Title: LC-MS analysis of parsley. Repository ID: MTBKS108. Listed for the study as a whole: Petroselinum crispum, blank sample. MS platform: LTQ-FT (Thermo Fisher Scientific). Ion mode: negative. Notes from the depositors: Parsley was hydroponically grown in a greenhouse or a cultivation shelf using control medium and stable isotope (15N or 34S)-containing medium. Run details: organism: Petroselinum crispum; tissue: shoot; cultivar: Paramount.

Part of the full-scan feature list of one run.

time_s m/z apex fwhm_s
340 269.0455 1.6e4 365
574 389.9381 3.6e4 55
592 272.9592 8.4e5 55
592 516.8973 4.5e5 73
592 288.9367 3.9e5 73
592 386.9393 2.8e5 55
592 418.8942 2.1e5 73
592 403.9181 1.5e5 73
592 404.9147 1.5e5 73
592 304.9144 1.1e5 73
592 761.8349 9.6e4 111
592 158.9787 5.0e4 73
592 434.8712 3.9e4 73
592 174.9563 3.6e4 73
592 420.8917 2.4e4 73
592 223.0824 6.4e3 269
718 377.0856 1.4e5 48
736 225.0616 2.5e5 49
750 181.0718 4.9e5 49
750 165.0406 3.5e5 68
750 237.0617 2.7e5 97
750 207.0511 1.9e5 79
750 699.2191 9.6e4 50
786 683.2244 2.0e6 47
786 507.1569 1.1e5 79
797 387.1142 3.3e6 58
797 341.1088 2.5e6 47
797 891.2809 3.8e5 76
815 533.1709 4.8e6 60
815 781.1954 1.3e5 89
815 223.0812 1.6e4 113
826 179.0562 3.9e5 77
826 439.0762 9.1e4 123
857 517.1401 4.1e4 49
874 545.1351 7.7e5 53
874 547.1426 4.8e4 53
892 475.1303 1.9e5 69
892 445.1199 6.2e4 52
892 647.2036 3.4e4 52
892 647.1059 3.0e4 69
